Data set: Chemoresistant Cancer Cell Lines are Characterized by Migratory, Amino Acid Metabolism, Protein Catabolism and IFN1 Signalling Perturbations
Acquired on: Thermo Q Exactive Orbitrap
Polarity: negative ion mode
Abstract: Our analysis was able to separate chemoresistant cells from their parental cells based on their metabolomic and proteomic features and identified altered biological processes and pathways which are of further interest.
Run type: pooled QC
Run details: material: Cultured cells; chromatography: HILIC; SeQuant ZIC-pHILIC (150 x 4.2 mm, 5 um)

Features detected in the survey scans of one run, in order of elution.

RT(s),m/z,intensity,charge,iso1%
758,245.9494,9.1e5,-,-
759,422.8112,3.2e6,-,-
759,420.8135,2.0e6,-,-
759,424.8098,1.8e6,-,-
759,597.3849,1.6e6,-,-
759,334.6567,1.2e6,-,-
759,291.1080,9.8e5,-,-
759,297.9032,7.9e5,-,-
759,300.7579,6.8e5,-,-
759,511.7443,5.8e5,-,-
760,313.0898,2.1e6,-,-
760,207.0505,9.7e5,-,-
760,149.0449,7.1e5,-,-
761,572.0785,1.3e6,-,-
761,144.1724,9.0e5,-,-
761,295.9044,7.8e5,-,-
761,144.1686,7.6e5,-,-
761,204.8375,5.7e5,-,-
762,145.0934,9.6e5,-,-
762,101.0240,6.0e5,-,-
762,221.7887,5.5e5,-,-
763,222.0978,2.4e6,-,-
763,348.1056,1.0e6,-,-
764,677.4954,6.0e5,-,-
764,145.0179,4.8e5,-,-
764,283.8007,8.0e5,-,-
764,145.9400,7.6e5,-,-
764,221.8113,4.1e5,-,-
765,198.8643,4.7e5,-,-
766,168.0773,6.4e5,-,-
767,341.1708,1.0e6,-,-
767,293.7697,5.0e5,-,-
767,278.7968,4.6e5,-,-
767,232.9280,4.2e5,-,-
768,259.9901,5.2e5,-,-
769,423.0594,7.9e5,-,-
769,241.9877,6.5e5,-,-
769,175.0609,6.0e5,-,-
769,199.1699,4.9e5,-,-
770,105.0190,2.4e6,-,-
770,361.1397,1.3e6,1,24
770,163.0394,9.9e5,-,-
770,586.1763,9.2e5,1,28
770,180.0496,8.0e5,-,-
770,391.1536,7.4e5,-,-
770,422.0535,7.0e5,-,-
770,295.0832,6.3e5,-,-
770,180.0878,5.3e5,-,-
770,789.2326,4.8e5,-,-
771,279.9621,1.1e6,-,-
772,290.0875,2.6e6,1,18
772,190.0934,1.5e6,-,-
772,405.1032,1.4e6,1,31
772,332.1347,6.8e5,-,-
772,427.0852,5.2e5,-,-
773,277.9644,1.6e6,-,-
773,662.1007,7.8e5,-,-
774,323.6935,5.5e5,-,-
774,321.6959,5.4e5,-,-
774,487.3042,1.0e6,1,32
776,308.0982,4.1e5,-,-
777,242.0406,2.0e6,1,11
779,218.0488,5.9e5,-,-
780,308.0122,1.2e6,-,-
781,740.4965,5.4e5,-,-
781,348.0045,5.1e5,-,-
782,320.0913,1.2e6,1,18
782,515.3278,4.5e5,-,-
783,173.0928,1.1e6,-,-
783,315.7324,4.9e5,-,-
783,313.7343,4.3e5,-,-
784,295.7685,1.1e6,-,-
784,224.8019,4.3e5,-,-
784,386.6985,4.2e5,-,-
785,287.0514,7.8e5,-,-
786,206.8360,6.7e5,-,-
786,407.4218,4.4e5,-,-
786,413.9761,3.8e5,-,-
788,212.7997,2.7e6,-,-
788,267.0245,1.0e6,-,-
788,218.7925,6.0e5,-,-
789,332.6591,2.1e6,-,-
789,330.6617,1.9e6,-,-
789,334.6568,1.3e6,-,-
789,297.7667,7.3e5,-,-
789,452.3313,6.0e5,-,-
789,470.6314,3.8e5,-,-
789,159.8864,3.8e5,-,-
790,216.7950,2.2e6,-,-
790,336.6544,5.3e5,-,-
791,118.8966,3.0e6,-,-
791,476.6253,5.1e5,-,-
792,238.7559,1.4e6,-,-
792,328.6640,6.9e5,-,-
795,612.7955,5.0e5,-,-
796,347.8851,6.8e5,-,-
797,367.8811,4.5e5,-,-
798,686.0976,1.0e6,-,-
798,331.5544,8.4e5,2,33
800,248.0204,8.1e5,-,-
801,305.7625,5.9e5,-,-
801,135.0473,4.9e5,-,-
801,204.0507,4.4e5,-,-
802,204.0307,5.2e5,-,-
802,157.0113,3.8e5,-,-
803,234.9254,3.0e6,1,5
804,323.0782,1.4e6,-,-
804,270.0024,5.4e5,-,-
804,186.0201,5.3e5,-,-
805,102.0557,5.0e5,-,-
805,344.1013,5.4e5,-,-
805,322.0822,4.8e5,-,-
806,345.0788,1.1e6,-,-
806,280.1031,1.0e6,-,-
806,288.1195,5.0e5,-,-
807,172.0358,2.4e6,2,15
807,403.6604,1.8e6,-,-
807,367.0607,4.0e5,-,-
807,303.7301,3.8e5,-,-
808,149.0451,8.6e5,-,-
809,276.9539,1.1e6,-,-
809,253.0922,3.9e5,-,-
811,143.0346,2.1e6,-,-
811,278.9516,1.0e6,-,-
812,119.0346,1.0e6,-,-
812,111.0060,6.0e5,-,-
813,101.0241,1.3e6,-,-
813,285.0198,1.1e6,-,-
813,112.9853,1.0e6,-,-
813,87.0082,6.4e5,-,-
813,193.0089,4.8e5,-,-
814,201.0376,2.3e6,1,9
814,139.0009,8.6e5,-,-
814,381.1005,4.6e5,-,-
814,252.3878,4.4e5,-,-
814,236.9986,4.0e5,-,-
814,342.9626,3.8e5,-,-
815,161.0452,2.9e6,1,8
815,113.0241,2.6e6,1,7
815,245.0273,2.2e6,1,12
815,359.1187,1.3e6,1,14
815,242.0514,1.2e6,-,-
815,215.0323,1.1e6,-,-
815,290.0875,8.3e5,-,-
815,167.0206,8.0e5,-,-
815,474.9658,5.7e5,-,-
815,258.9805,5.3e5,-,-
815,171.0270,5.1e5,-,-
815,217.0292,4.6e5,-,-
815,159.0658,4.4e5,-,-
815,320.9545,4.1e5,-,-
815,211.0009,4.0e5,-,-
815,312.9524,3.9e5,-,-
815,131.0346,8.5e5,-,-
815,263.0378,7.6e5,-,-
815,216.9701,5.8e5,-,-
815,390.9837,4.8e5,-,-
816,367.1043,3.2e6,1,12
816,759.1778,7.7e5,1,45
816,510.1431,5.5e5,-,-
816,205.0090,4.3e5,-,-
817,364.9443,4.9e5,-,-
817,412.9653,4.4e5,-,-
818,496.9479,4.9e5,-,-
819,379.0851,1.0e6,2,44
819,366.1078,8.5e5,-,-
820,87.0086,1.2e6,-,-
820,292.0408,8.6e5,-,-
820,346.0548,7.3e5,-,-
820,374.0433,5.5e5,-,-
820,842.1634,4.5e5,-,-
820,210.0379,4.1e5,-,-
821,352.0617,7.9e5,-,-
821,808.0568,6.5e5,-,-
821,706.0639,6.2e5,1,26
821,314.0227,6.2e5,-,-
821,458.0262,4.2e5,-,-
821,398.0045,3.8e5,-,-
822,232.0196,6.2e5,-,-
823,724.0745,3.3e6,-,-
823,540.0512,3.2e6,1,23
823,562.0337,2.0e6,1,16
823,478.4886,8.0e5,-,-
823,830.0400,5.8e5,-,-
823,436.4979,5.1e5,-,-
824,746.0561,1.1e6,1,34
824,467.4974,5.1e5,-,-
824,436.0437,4.6e5,-,-
824,392.0538,4.0e5,-,-
825,725.0776,8.0e5,-,-
825,121.0404,5.6e5,-,-
826,369.1201,1.4e6,-,-
827,489.4801,3.8e5,-,-
828,207.0033,9.8e5,-,-
828,697.9879,5.7e5,-,-
828,236.9776,4.4e5,-,-
829,508.0411,1.9e6,1,19
829,362.0589,1.9e6,-,-
829,254.9880,1.3e6,-,-
829,614.0051,9.2e5,-,-
